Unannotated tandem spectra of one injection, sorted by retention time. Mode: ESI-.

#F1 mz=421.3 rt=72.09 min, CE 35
157.0(10%)
167.0(15%)
185.0(9%)
271.3(11%)
290.1(10%)
291.1(16%)
321.2(13%)
325.2(45%)
339.4(55%)
341.3(9%)
343.0(11%)
348.0(15%)
353.3(16%)
357.3(100%)
364.9(12%)
374.9(39%)
375.6(18%)
377.2(27%)
378.1(14%)
385.1(25%)
386.3(10%)
403.2(38%)

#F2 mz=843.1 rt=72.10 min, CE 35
311.5(43%)
384.9(22%)
494.2(33%)
528.4(10%)
688.2(35%)
713.1(34%)
751.8(36%)
796.3(22%)
797.1(19%)
799.0(100%)
807.5(26%)
821.1(78%)
825.0(91%)
827.4(52%)
839.3(45%)

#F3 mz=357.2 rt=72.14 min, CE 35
227.1(2%)
241.2(2%)
257.1(2%)
269.5(4%)
271.3(2%)
285.2(4%)
287.4(2%)
295.5(3%)
297.3(4%)
311.1(4%)
313.2(5%)
322.9(9%)
339.2(100%)
341.2(19%)

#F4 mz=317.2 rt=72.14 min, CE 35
272.9(3%)
299.3(100%)

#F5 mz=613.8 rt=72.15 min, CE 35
200.1(18%)
294.0(15%)
390.2(24%)
429.1(13%)
473.4(8%)
516.1(13%)
521.1(8%)
525.5(21%)
529.2(8%)
534.6(24%)
539.2(20%)
567.2(14%)
568.1(100%)
570.1(35%)
575.0(8%)
577.2(10%)
578.3(10%)
580.3(38%)
592.1(19%)
594.9(8%)
595.9(72%)
604.3(30%)

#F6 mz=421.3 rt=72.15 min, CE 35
219.9(8%)
254.9(12%)
283.1(9%)
303.4(15%)
325.2(12%)
327.5(19%)
331.1(34%)
332.7(12%)
337.4(7%)
339.4(27%)
341.3(9%)
357.3(45%)
365.7(16%)
371.1(6%)
374.7(36%)
377.0(44%)
377.7(13%)
379.1(8%)
385.5(20%)
387.5(9%)
389.3(16%)
403.2(100%)

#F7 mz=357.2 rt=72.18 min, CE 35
200.8(3%)
243.1(3%)
255.3(4%)
259.1(3%)
263.3(4%)
271.3(4%)
299.3(3%)
311.0(3%)
313.2(5%)
321.3(2%)
323.3(6%)
339.2(100%)
339.9(5%)
341.3(29%)

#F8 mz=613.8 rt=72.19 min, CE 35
235.9(23%)
348.0(28%)
397.2(18%)
433.2(19%)
438.4(21%)
446.2(22%)
455.5(21%)
459.4(17%)
471.5(28%)
517.2(23%)
523.4(26%)
539.6(42%)
549.8(23%)
557.5(49%)
567.1(63%)
567.9(100%)
570.0(64%)
578.4(50%)
593.5(27%)
595.0(30%)
595.9(54%)
596.6(33%)

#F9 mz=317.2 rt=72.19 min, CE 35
299.3(100%)
301.2(4%)

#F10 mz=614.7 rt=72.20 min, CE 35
241.1(12%)
283.2(45%)
297.2(8%)
410.2(22%)
442.2(15%)
450.9(26%)
468.3(11%)
479.5(13%)
509.1(16%)
515.5(30%)
516.2(8%)
546.9(18%)
568.4(100%)
569.7(9%)
571.5(9%)
578.4(50%)
596.1(99%)
597.6(18%)
598.6(30%)
606.2(18%)
606.9(63%)
612.9(10%)

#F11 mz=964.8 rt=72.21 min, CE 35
622.0(24%)
674.7(100%)
708.2(27%)
883.0(59%)
918.1(39%)
928.3(51%)
937.0(50%)
964.8(27%)

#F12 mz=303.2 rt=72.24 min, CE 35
285.3(100%)
287.3(2%)

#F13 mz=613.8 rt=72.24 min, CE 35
271.0(27%)
280.3(73%)
302.0(23%)
399.2(17%)
428.4(34%)
454.9(20%)
456.1(15%)
501.7(18%)
512.2(18%)
513.3(12%)
517.7(100%)
527.5(27%)
535.3(67%)
540.3(56%)
546.0(53%)
553.2(15%)
569.7(44%)
574.8(12%)
577.5(82%)
591.0(58%)
596.0(95%)
604.3(17%)

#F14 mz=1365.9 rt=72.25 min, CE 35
562.5(37%)
1206.4(24%)
1307.8(100%)
1321.9(55%)

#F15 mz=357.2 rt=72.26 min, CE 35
229.1(3%)
241.2(2%)
243.2(3%)
271.4(2%)
311.1(5%)
313.2(3%)
315.4(5%)
323.2(5%)
339.3(100%)
340.6(4%)
341.4(7%)

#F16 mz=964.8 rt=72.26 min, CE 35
647.0(8%)
691.1(30%)
744.8(21%)
772.5(17%)
895.8(12%)
942.6(13%)
945.9(100%)
947.0(26%)
948.5(16%)

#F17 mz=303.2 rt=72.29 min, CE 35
285.3(100%)
287.3(3%)

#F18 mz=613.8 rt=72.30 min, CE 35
299.0(16%)
357.4(16%)
379.1(9%)
392.9(7%)
397.6(35%)
427.1(7%)
429.3(12%)
484.3(11%)
530.0(10%)
532.5(20%)
557.9(7%)
567.3(9%)
569.3(24%)
570.0(59%)
570.9(16%)
574.3(11%)
577.3(39%)
578.0(35%)
593.4(6%)
595.3(35%)
596.3(100%)
604.6(7%)

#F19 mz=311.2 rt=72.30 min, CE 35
155.5(4%)
170.1(10%)
183.0(100%)
184.0(27%)
185.2(7%)
188.1(5%)
196.9(7%)
198.1(6%)
225.0(6%)
227.1(3%)
239.2(3%)
243.2(4%)
247.4(6%)
249.1(7%)
265.2(4%)
266.1(4%)
267.3(24%)
269.1(6%)
275.0(4%)
293.1(79%)
294.1(4%)
311.3(20%)

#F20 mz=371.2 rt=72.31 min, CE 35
277.4(5%)
297.3(2%)
309.4(5%)
311.4(4%)
325.3(9%)
327.0(6%)
335.3(5%)
336.1(3%)
337.3(2%)
353.3(100%)

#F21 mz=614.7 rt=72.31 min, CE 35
257.0(6%)
340.6(9%)
354.1(8%)
356.9(7%)
371.0(5%)
374.2(17%)
504.0(44%)
518.1(8%)
524.7(10%)
528.9(31%)
531.3(20%)
541.1(6%)
545.8(22%)
560.0(20%)
566.4(8%)
567.9(9%)
568.7(16%)
569.4(6%)
578.9(34%)
593.2(5%)
596.8(100%)
614.8(24%)

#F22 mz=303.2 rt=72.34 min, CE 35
285.3(100%)
287.3(3%)

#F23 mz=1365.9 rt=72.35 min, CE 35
1309.0(86%)
1356.9(100%)

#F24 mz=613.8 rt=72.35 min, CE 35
227.2(13%)
304.9(15%)
327.2(22%)
343.4(20%)
368.6(26%)
427.2(16%)
475.5(17%)
476.2(32%)
514.1(19%)
519.3(13%)
537.5(16%)
540.0(21%)
542.8(19%)
551.7(38%)
553.5(15%)
555.6(34%)
567.7(100%)
569.4(17%)
595.2(71%)
596.3(44%)
597.1(15%)
605.4(22%)

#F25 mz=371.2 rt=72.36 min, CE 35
297.2(3%)
309.3(4%)
311.2(3%)
325.1(11%)
327.1(8%)
334.2(3%)
335.2(3%)
339.2(2%)
343.6(3%)
353.2(100%)

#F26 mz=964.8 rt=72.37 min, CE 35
413.1(50%)
778.2(28%)
804.7(55%)
828.2(58%)
882.8(63%)
887.2(64%)
896.6(19%)
903.8(37%)
921.9(19%)
929.1(24%)
934.3(79%)
947.3(53%)
962.8(100%)
964.6(20%)

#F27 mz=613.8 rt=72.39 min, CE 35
319.7(11%)
415.3(27%)
427.3(11%)
510.7(20%)
516.1(12%)
528.9(29%)
539.1(16%)
551.4(10%)
555.7(63%)
556.3(10%)
566.7(33%)
567.3(41%)
568.4(51%)
569.0(51%)
570.1(100%)
571.1(16%)
578.4(19%)
594.8(85%)
595.8(46%)
596.5(29%)
597.5(13%)
599.3(13%)

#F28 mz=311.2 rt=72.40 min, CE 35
169.9(4%)
181.0(5%)
183.0(100%)
184.0(23%)
185.0(3%)
195.3(8%)
197.2(7%)
212.0(4%)
225.5(5%)
226.1(5%)
243.1(4%)
247.3(4%)
249.3(22%)
251.1(5%)
265.1(6%)
267.2(42%)
269.0(3%)
275.3(4%)
283.4(6%)
292.2(4%)
293.2(80%)
311.2(20%)

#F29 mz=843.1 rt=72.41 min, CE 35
367.9(32%)
458.4(63%)
665.1(37%)
712.2(79%)
735.2(21%)
747.0(29%)
774.2(30%)
796.4(57%)
797.4(25%)
798.6(35%)
800.5(16%)
811.9(12%)
814.2(36%)
824.1(37%)
825.1(100%)
833.6(20%)

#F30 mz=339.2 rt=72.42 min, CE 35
129.0(2%)
183.0(29%)
184.1(7%)
243.3(2%)
295.1(5%)
311.5(5%)
321.3(100%)
322.0(3%)
323.4(13%)

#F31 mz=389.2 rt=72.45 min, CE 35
205.2(7%)
211.3(16%)
219.3(14%)
233.4(10%)
235.2(8%)
261.0(9%)
275.4(11%)
277.6(11%)
281.3(9%)
289.5(14%)
303.4(10%)
311.2(8%)
318.1(9%)
329.4(15%)
339.3(20%)
343.2(75%)
345.1(30%)
353.2(9%)
357.3(8%)
371.3(100%)
372.2(13%)
380.1(11%)

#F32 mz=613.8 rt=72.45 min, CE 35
286.8(30%)
371.3(50%)
401.4(41%)
411.2(86%)
427.4(42%)
432.2(25%)
516.3(32%)
517.2(30%)
529.3(53%)
531.5(31%)
538.5(41%)
545.0(23%)
551.7(49%)
553.4(92%)
567.5(100%)
569.5(31%)
574.8(21%)
576.9(24%)
578.4(48%)
596.2(34%)
604.3(65%)
613.8(76%)

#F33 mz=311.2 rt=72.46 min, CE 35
169.9(2%)
183.0(100%)
183.9(21%)
197.1(13%)
198.1(6%)
211.2(4%)
212.0(3%)
225.2(2%)
226.2(6%)
240.1(5%)
242.8(2%)
247.4(2%)
249.2(20%)
266.8(8%)
267.5(8%)
269.3(3%)
283.2(2%)
292.7(8%)
293.3(45%)
295.3(4%)
311.2(8%)

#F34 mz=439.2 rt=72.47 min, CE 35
172.7(13%)
184.9(15%)
236.2(6%)
255.9(9%)
277.2(9%)
322.0(8%)
324.0(32%)
326.4(10%)
337.2(8%)
367.3(9%)
371.3(13%)
379.6(8%)
381.1(8%)
392.3(18%)
393.5(37%)
395.0(36%)
395.9(8%)
401.1(10%)
402.4(14%)
403.2(35%)
421.2(100%)
435.2(9%)

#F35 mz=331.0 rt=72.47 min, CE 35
146.8(9%)
179.2(3%)
188.7(3%)
235.0(12%)
256.2(2%)
261.3(3%)
268.9(5%)
285.0(12%)
287.2(5%)
295.1(5%)
311.1(4%)
313.4(100%)

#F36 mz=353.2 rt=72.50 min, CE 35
166.9(2%)
180.9(3%)
229.0(3%)
241.2(2%)
257.1(3%)
259.2(11%)
285.4(3%)
297.2(5%)
307.5(2%)
317.2(4%)
335.3(100%)
336.4(3%)
337.3(19%)

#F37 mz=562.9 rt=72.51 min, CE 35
171.0(15%)
201.4(20%)
276.9(18%)
336.8(18%)
357.1(18%)
365.4(17%)
406.9(13%)
410.2(12%)
449.3(32%)
466.2(48%)
490.1(15%)
495.4(18%)
507.9(37%)
516.2(97%)
517.1(38%)
518.7(25%)
526.2(41%)
527.2(12%)
539.9(22%)
544.3(78%)
545.4(100%)
547.7(18%)

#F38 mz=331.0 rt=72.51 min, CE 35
146.8(16%)
180.9(6%)
188.9(5%)
235.0(17%)
253.1(3%)
264.1(5%)
285.1(19%)
286.5(2%)
287.4(6%)
289.1(6%)
295.3(4%)
312.2(34%)
313.2(100%)
314.2(4%)
315.2(5%)

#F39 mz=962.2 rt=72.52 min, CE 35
790.1(69%)
853.7(91%)
861.5(47%)
870.8(68%)
874.4(37%)
877.6(39%)
906.5(70%)
942.1(57%)
943.7(44%)
958.3(100%)

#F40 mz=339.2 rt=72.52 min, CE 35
170.0(4%)
183.0(23%)
184.1(4%)
243.7(6%)
293.0(3%)
295.2(15%)
303.2(3%)
321.3(100%)
323.3(17%)
339.4(5%)

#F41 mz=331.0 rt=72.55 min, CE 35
146.9(7%)
151.0(2%)
175.0(2%)
188.8(6%)
201.3(4%)
235.1(3%)
243.1(3%)
251.4(3%)
285.1(4%)
287.2(3%)
295.3(4%)
313.3(100%)
314.3(3%)
315.5(5%)

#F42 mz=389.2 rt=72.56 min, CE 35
157.0(5%)
171.1(3%)
173.0(6%)
185.3(10%)
219.3(5%)
233.3(3%)
245.1(9%)
257.3(3%)
261.1(25%)
275.2(20%)
289.3(21%)
303.3(6%)
315.1(3%)
321.3(13%)
339.4(13%)
343.3(21%)
345.1(16%)
353.4(10%)
355.6(7%)
368.9(3%)
371.2(100%)
372.0(3%)

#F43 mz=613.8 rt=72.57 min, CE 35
283.1(10%)
285.0(12%)
298.8(22%)
317.2(16%)
341.7(23%)
344.1(15%)
357.3(13%)
372.9(43%)
388.4(19%)
421.2(12%)
475.1(13%)
482.9(19%)
537.3(12%)
539.8(41%)
541.7(18%)
554.2(11%)
567.2(53%)
569.4(10%)
577.6(31%)
595.6(100%)
596.4(44%)
613.9(18%)

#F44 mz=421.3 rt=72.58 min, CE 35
157.0(5%)
237.9(15%)
251.1(12%)
257.3(4%)
273.3(6%)
323.0(3%)
325.2(36%)
339.4(13%)
341.3(28%)
343.4(21%)
353.1(19%)
357.3(100%)
359.4(17%)
363.0(3%)
374.5(19%)
375.3(13%)
376.5(4%)
385.2(19%)
386.1(5%)
389.3(5%)
403.0(38%)
404.2(27%)

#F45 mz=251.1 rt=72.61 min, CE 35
83.2(3%)
90.7(2%)
104.9(2%)
121.9(1%)
123.1(2%)
134.7(3%)
148.9(4%)
150.9(2%)
167.2(2%)
169.0(2%)
189.1(2%)
204.9(2%)
207.3(13%)
208.2(7%)
209.1(19%)
215.0(7%)
220.9(1%)
221.9(2%)
223.1(12%)
233.1(11%)
234.0(1%)
251.1(100%)

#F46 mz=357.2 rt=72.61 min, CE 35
214.9(3%)
271.2(2%)
285.1(6%)
295.3(2%)
297.4(2%)
301.4(3%)
311.2(4%)
313.3(4%)
321.1(2%)
323.3(12%)
339.3(100%)
341.4(18%)

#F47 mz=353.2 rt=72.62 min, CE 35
257.2(3%)
259.2(10%)
269.3(2%)
307.2(2%)
309.1(5%)
316.0(2%)
317.2(8%)
318.2(4%)
319.3(3%)
325.3(3%)
326.0(2%)
335.3(100%)
336.0(4%)
337.2(19%)

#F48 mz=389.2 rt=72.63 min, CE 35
144.9(8%)
227.5(14%)
259.1(8%)
275.2(28%)
289.2(18%)
292.9(8%)
299.3(10%)
301.2(10%)
317.5(11%)
328.6(7%)
339.5(8%)
341.6(10%)
342.4(11%)
343.4(15%)
351.4(10%)
353.1(16%)
357.3(11%)
369.1(9%)
370.6(14%)
371.4(100%)
372.2(7%)
373.2(8%)

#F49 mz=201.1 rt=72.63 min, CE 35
59.0(100%)
86.9(14%)
93.0(14%)
123.1(10%)
130.1(6%)
130.8(8%)
139.2(38%)
155.1(72%)
157.0(31%)
169.3(16%)
172.9(8%)
180.7(11%)
183.0(95%)
185.2(15%)

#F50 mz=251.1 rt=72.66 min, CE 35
96.8(1%)
167.1(2%)
169.0(1%)
178.0(1%)
179.0(2%)
181.2(1%)
191.2(1%)
194.1(1%)
195.1(2%)
205.9(3%)
207.1(9%)
208.0(10%)
209.1(5%)
214.5(1%)
222.1(6%)
223.1(9%)
224.0(7%)
233.1(5%)
251.1(100%)

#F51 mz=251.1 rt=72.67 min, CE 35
149.1(5%)
149.9(5%)
174.4(4%)
180.2(12%)
181.2(3%)
183.2(3%)
188.3(3%)
193.9(6%)
195.1(26%)
207.3(15%)
208.1(22%)
209.2(36%)
209.9(6%)
216.1(2%)
216.8(4%)
222.1(8%)
223.4(27%)
224.1(16%)
233.7(19%)
234.4(5%)
236.8(9%)
251.2(100%)

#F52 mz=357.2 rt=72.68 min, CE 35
215.1(3%)
229.1(4%)
285.2(4%)
287.4(3%)
289.0(3%)
297.3(4%)
299.3(3%)
311.1(3%)
315.4(2%)
323.4(9%)
339.2(100%)
340.0(4%)
341.3(17%)

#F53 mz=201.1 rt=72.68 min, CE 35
58.8(100%)
92.9(10%)
107.1(12%)
139.1(6%)
155.1(24%)
157.1(24%)
158.9(7%)
183.0(70%)
185.4(5%)

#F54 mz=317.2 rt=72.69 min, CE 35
273.0(3%)
299.2(100%)
301.3(3%)

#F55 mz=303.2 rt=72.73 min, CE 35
285.3(100%)
287.3(3%)

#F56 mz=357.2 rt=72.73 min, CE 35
213.1(2%)
243.1(7%)
257.2(3%)
263.4(3%)
271.2(2%)
297.3(3%)
299.4(3%)
311.1(5%)
313.2(9%)
321.5(3%)
323.1(7%)
337.2(3%)
339.2(100%)
341.4(14%)

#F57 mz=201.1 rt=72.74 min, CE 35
58.9(100%)
85.0(4%)
98.9(3%)
127.1(7%)
131.0(5%)
139.0(14%)
143.2(2%)
155.0(29%)
164.8(5%)
171.0(13%)
183.0(54%)
184.9(46%)

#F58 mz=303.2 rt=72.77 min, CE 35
285.2(100%)

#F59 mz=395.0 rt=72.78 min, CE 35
331.1(100%)
351.2(6%)
359.2(3%)
376.9(6%)

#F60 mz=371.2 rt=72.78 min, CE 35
239.0(3%)
275.3(3%)
309.2(6%)
316.7(2%)
325.3(6%)
327.2(6%)
335.1(3%)
343.6(2%)
353.3(100%)

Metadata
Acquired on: LTQ-FT (Thermo Fisher Scientific)
This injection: blank injection
Dataset: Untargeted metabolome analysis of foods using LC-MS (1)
